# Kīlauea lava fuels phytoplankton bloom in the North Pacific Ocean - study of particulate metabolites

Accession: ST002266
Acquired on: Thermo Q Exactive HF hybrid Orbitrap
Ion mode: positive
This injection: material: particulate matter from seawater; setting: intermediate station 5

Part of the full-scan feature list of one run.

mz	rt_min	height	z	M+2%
171.101	3.02	3.8e4	-	-
141.984	3.03	8.1e4	-	-
213.283	3.03	5.1e4	-	-
214.900	3.03	5.0e4	-	-
416.213	3.03	4.5e4	-	-
214.064	3.04	5.4e4	-	-
111.522	3.05	4.2e4	-	-
214.115	3.06	5.8e4	-	-
230.085	3.07	3.4e4	-	-
158.549	3.07	6.0e4	-	-
167.554	3.07	3.4e4	-	-
197.094	3.08	1.5e5	1	-
147.102	3.08	4.3e4	-	-
218.072	3.08	3.7e5	1	-
216.096	3.08	1.5e5	-	-
151.089	3.08	1.3e5	1	-
178.080	3.08	1.2e5	1	-
149.079	3.08	8.3e4	-	-
241.148	3.08	7.2e4	-	-
275.064	3.09	6.9e4	-	-
195.084	3.09	6.2e4	-	-
150.560	3.09	4.8e4	-	-
111.522	3.10	5.6e4	-	-
151.979	3.11	3.9e4	-	-
171.101	3.11	3.7e4	-	-
172.996	3.12	4.2e4	-	-
124.041	3.13	2.6e5	-	-
108.058	3.15	7.4e4	-	-
99.014	3.15	7.4e4	-	-
141.984	3.17	7.7e4	-	-
111.522	3.17	6.5e4	-	-
99.014	3.18	9.1e4	-	-
439.101	3.19	7.7e4	-	-
120.024	3.19	9.0e5	-	-
214.115	3.20	5.3e4	-	-
199.094	3.20	5.3e4	-	-
180.574	3.21	4.0e4	-	-
177.112	3.22	7.1e4	-	-
111.521	3.23	3.6e4	-	-
243.207	3.24	3.6e5	1	-
120.024	3.24	8.9e5	-	-
141.983	3.25	7.2e4	-	-
130.123	3.25	4.8e4	-	-
111.522	3.26	5.0e4	-	-
111.021	3.27	5.5e5	-	-
129.127	3.27	4.1e4	-	-
334.140	3.29	1.0e5	-	-
187.096	3.29	3.6e4	-	-
111.522	3.30	5.2e4	-	-
120.024	3.30	8.9e5	-	-
216.096	3.31	1.5e5	-	-
172.996	3.31	3.9e4	-	-
259.147	3.31	3.5e5	-	-
214.900	3.31	5.2e4	-	-
186.185	3.31	3.7e4	-	-
340.072	3.31	3.6e4	-	-
187.126	3.31	3.4e4	-	-
274.122	3.32	3.7e4	-	-
120.024	3.33	8.9e5	-	-
141.983	3.33	8.0e4	-	-
172.996	3.33	3.8e4	-	-
99.014	3.34	8.3e4	-	-
180.575	3.34	4.4e4	-	-
111.522	3.34	4.6e4	-	-
101.528	3.35	3.8e4	-	-
317.091	3.36	5.4e4	-	-
222.612	3.39	4.5e4	-	-
107.086	3.39	9.0e4	-	-
141.983	3.40	7.6e4	-	-
135.097	3.41	1.2e5	-	-
467.801	3.41	4.1e4	-	-
141.984	3.44	7.1e4	-	-
111.522	3.46	6.1e4	-	-
172.996	3.47	4.5e4	-	-
213.284	3.47	4.3e4	-	-
141.984	3.48	7.9e4	-	-
416.228	3.49	5.3e4	-	-
222.612	3.49	4.3e4	-	-
149.023	3.49	3.2e5	-	-
267.207	3.49	3.7e4	-	-
120.024	3.53	7.9e5	-	-
214.064	3.53	4.1e4	-	-
99.014	3.54	7.8e4	-	-
94.546	3.55	1.2e5	-	-
111.521	3.56	4.6e4	-	-
120.024	3.57	7.3e5	-	-
273.167	3.57	4.5e4	-	-
172.996	3.57	3.8e4	-	-
99.014	3.58	8.3e4	-	-
433.531	3.58	3.7e4	-	-
111.021	3.58	8.2e5	-	-
156.991	3.58	3.5e5	-	-
163.039	3.58	1.3e5	-	-
141.984	3.58	1.2e5	-	-
508.828	3.58	1.2e5	-	-
467.802	3.58	8.5e4	-	-
485.812	3.58	8.1e4	-	-
481.818	3.58	7.6e4	-	-
114.967	3.58	6.8e4	-	-
265.191	3.58	5.6e4	-	-
